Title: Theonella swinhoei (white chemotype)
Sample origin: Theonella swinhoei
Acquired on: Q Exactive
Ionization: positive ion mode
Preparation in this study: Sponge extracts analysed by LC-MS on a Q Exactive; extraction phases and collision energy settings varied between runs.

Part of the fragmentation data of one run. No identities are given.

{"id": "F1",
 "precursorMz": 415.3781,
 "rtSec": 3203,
 "data": {"57.0707": 100.0, "71.0863": 96.9, "95.0860": 71.8, "85.1018": 66.7, "81.0705": 49.5, "109.1015": 36.5, "83.0861": 35.7, "97.1017": 34.5, "69.0706": 32.5, "89.0603": 28.6, "59.0499": 28.0, "67.0550": 24.2, "123.1170": 16.2, "57.0343": 14.8}}

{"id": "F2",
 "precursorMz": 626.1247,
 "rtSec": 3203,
 "data": {"175.1328": 100.0, "157.1222": 45.0, "233.1745": 43.0, "227.2000": 41.6, "355.0691": 20.7, "299.0614": 20.1, "149.0233": 19.7, "285.0087": 17.1, "359.0278": 12.7, "340.3565": 12.2, "223.0629": 9.8, "176.1366": 9.4, "133.0860": 9.2, "159.1382": 9.1}}

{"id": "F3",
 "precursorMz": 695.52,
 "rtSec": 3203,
 "data": {"278.2839": 100.0, "175.1328": 78.0, "511.2609": 53.0, "292.2992": 49.4, "616.5272": 41.3, "233.1745": 38.9, "458.3468": 38.7, "236.1490": 36.5, "474.3780": 32.2, "157.1223": 31.0, "264.2682": 30.0, "472.3628": 26.9, "279.2873": 26.7, "455.1974": 24.6}}

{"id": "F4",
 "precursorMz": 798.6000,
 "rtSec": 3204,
 "data": {"175.1329": 100.0, "578.4926": 65.0, "184.0732": 63.4, "167.0338": 54.4, "233.1743": 50.2, "307.2627": 41.7, "227.2003": 32.6, "579.4958": 31.2, "340.3568": 24.7, "796.5431": 24.3, "299.0614": 17.4, "478.3293": 17.0, "327.2885": 16.9, "384.2426": 16.3}}

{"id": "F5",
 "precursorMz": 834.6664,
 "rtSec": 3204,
 "data": {"227.2003": 100.0, "309.2784": 64.5, "310.2819": 15.9, "228.2038": 14.4, "59.0499": 4.9, "95.0860": 4.4, "69.0706": 4.0, "83.0861": 3.6, "81.0705": 3.3}}

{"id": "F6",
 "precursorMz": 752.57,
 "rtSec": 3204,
 "data": {"563.5029": 100.0, "340.3569": 85.5, "565.5175": 73.8, "175.1328": 71.7, "184.0732": 50.7, "564.5059": 40.8, "233.1747": 34.1, "157.1223": 24.9, "227.2002": 19.4, "307.2624": 14.1, "313.2733": 13.2, "478.3296": 10.1, "291.2154": 10.0, "327.2878": 9.1}}

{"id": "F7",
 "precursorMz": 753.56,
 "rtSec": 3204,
 "data": {"340.3571": 100.0, "565.5181": 77.3, "563.5025": 70.9, "184.0733": 64.6, "175.1329": 53.0, "564.5070": 36.9, "566.5215": 32.1, "233.1747": 25.3, "157.1224": 23.5, "341.3598": 20.5, "227.2002": 15.4, "478.3293": 14.6, "313.2731": 12.1, "327.2900": 10.4}}

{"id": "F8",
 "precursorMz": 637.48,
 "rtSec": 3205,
 "data": {"175.1329": 100.0, "340.3569": 59.6, "233.1747": 43.0, "157.1223": 41.8, "223.0641": 18.8, "149.0232": 16.6, "184.0734": 16.4, "225.0426": 13.6, "341.3612": 13.5, "159.1379": 11.4, "176.1364": 10.1, "291.2157": 9.9, "447.2912": 9.1, "367.2686": 8.8}}

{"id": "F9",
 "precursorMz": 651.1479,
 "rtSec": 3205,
 "data": {"340.3571": 100.0, "175.1329": 96.8, "233.1744": 43.6, "157.1223": 40.0, "341.3599": 23.0, "171.1379": 15.8, "311.2947": 14.0, "223.0635": 12.7, "312.2966": 12.3, "184.0733": 11.8, "225.0425": 11.4, "159.1380": 11.4, "291.2175": 10.5, "176.1364": 10.2}}

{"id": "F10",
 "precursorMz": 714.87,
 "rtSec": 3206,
 "data": {"175.1329": 100.0, "357.1878": 59.4, "233.1745": 51.2, "694.6166": 46.5, "157.1222": 43.6, "184.0733": 42.6, "227.2003": 38.8, "162.1125": 31.9, "695.6198": 22.1, "193.0683": 20.0, "712.6166": 19.3, "278.2842": 15.3, "358.1916": 14.7, "616.5288": 14.7}}

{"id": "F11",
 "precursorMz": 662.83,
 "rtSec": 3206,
 "data": {"523.4716": 100.0, "292.2993": 45.3, "278.2838": 40.7, "175.1327": 36.3, "184.0733": 23.6, "233.1743": 18.0, "264.2684": 15.2, "157.1223": 14.4, "293.3026": 10.5, "279.2875": 9.8, "340.3572": 6.8, "268.2628": 6.7, "227.2004": 6.6, "137.1325": 6.5}}

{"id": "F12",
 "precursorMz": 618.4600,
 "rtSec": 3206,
 "data": {"175.1328": 100.0, "233.1743": 46.2, "157.1223": 42.6, "291.2156": 10.7, "227.2003": 10.5, "176.1364": 10.4, "133.0860": 9.8, "572.5394": 9.5, "159.1378": 7.7, "505.3366": 7.6, "447.2933": 7.0, "309.2265": 5.6, "149.0233": 5.6, "234.1779": 5.4}}
